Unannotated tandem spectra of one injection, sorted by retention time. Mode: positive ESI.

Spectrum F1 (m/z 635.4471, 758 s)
strong (>30%): 633.4297 635.4517
medium (5-30%): 153.0597 177.1762 180.0842 230.0989 236.2302 340.1715 372.2324 409.1881 411.1963 418.1750 521.3110 522.3300 523.3233 524.3175 600.6085 632.4492

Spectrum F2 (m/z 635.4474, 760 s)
strong (>30%): 633.4342 635.4497
medium (5-30%): 105.0695 143.0617 151.1121 188.0547 252.2191 335.1067 360.2021 381.2435 411.1958 490.1894 521.3083 522.3069 523.3204 524.3192 632.4497 633.3725

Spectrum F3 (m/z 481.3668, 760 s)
strong (>30%): 481.3684
medium (5-30%): 263.2034 368.2258 479.3129
weak (<5%): 478.3294 479.2341

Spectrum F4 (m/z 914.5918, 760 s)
strong (>30%): 565.2406 579.2560 639.2820 914.5933
medium (5-30%): 333.0978 351.1058 418.1884 552.2755 580.2650 581.2606 591.2574 606.2427 607.2584 640.2825 800.5488 854.5713 855.5967 885.5530

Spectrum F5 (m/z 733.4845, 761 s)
strong (>30%): 733.4869
medium (5-30%): 207.1019 233.0793 261.0819 279.0862 280.0890 297.0952 561.3398 562.3511 618.3960 621.3635 673.4648 674.4648 730.5225 731.5233
weak (<5%): 251.0942 505.2849 617.4142

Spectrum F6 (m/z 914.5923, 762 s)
strong (>30%): 579.2599 580.2571 639.2737 914.5975
medium (5-30%): 351.1006 378.1935 418.1863 503.2436 522.2659 552.2697 565.2401 606.2487 607.2527 640.2877 854.5580 855.5678 885.5604 911.6163

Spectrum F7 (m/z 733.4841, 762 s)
strong (>30%): 733.4869
medium (5-30%): 207.1019 219.0631 251.0909 261.0751 279.0879 280.0908 297.0965 561.3403 562.3394 617.4050 621.3586 673.4672 674.4725 675.4861 730.5246 731.5290
weak (<5%): 618.4006

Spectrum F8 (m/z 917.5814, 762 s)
strong (>30%): 565.2419 579.2548 607.2525 914.5999 915.5964 917.5934
medium (5-30%): 378.1857 418.1749 552.2743 553.2767 580.2644 639.2842 649.4254 799.5514 854.5861 856.5862 885.5537 887.5602

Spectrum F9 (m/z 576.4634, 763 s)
strong (>30%): 531.4062 532.4103
medium (5-30%): 105.0017 140.0565 186.0877 273.1895 345.2066 533.4209 573.3991 574.4457
weak (<5%): 227.1556 291.2035 347.2087 574.3450

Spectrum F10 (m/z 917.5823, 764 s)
strong (>30%): 565.2478 579.2567 580.2650 607.2550 608.2628 914.5928 915.6043
medium (5-30%): 305.1031 351.1053 418.1875 503.2463 521.2483 552.2726 581.2675 606.2484 639.2769 854.5771 885.5588

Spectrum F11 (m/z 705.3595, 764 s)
strong (>30%): 188.0528
medium (5-30%): 134.0964 173.0298 173.0769 189.0549 190.0459 219.0928 220.0988 225.0046 350.2205 354.2467 370.1438 436.2235 687.3342 688.3528 689.3644 703.4924 705.3583

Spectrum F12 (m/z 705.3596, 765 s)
strong (>30%): 188.0534 705.3660
medium (5-30%): 134.0963 173.0273 189.0557 190.0523 197.0342 219.0952 335.3024 500.3153 687.3514 689.3431 702.5029 703.3203 703.5073
weak (<5%): 186.0361 368.2599 487.2706

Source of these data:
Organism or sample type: Cyanobacteria
Instrument: maXis
Preparation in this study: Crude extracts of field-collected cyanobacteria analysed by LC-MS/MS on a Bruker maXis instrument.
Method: maXis LC-MS/MS
Material: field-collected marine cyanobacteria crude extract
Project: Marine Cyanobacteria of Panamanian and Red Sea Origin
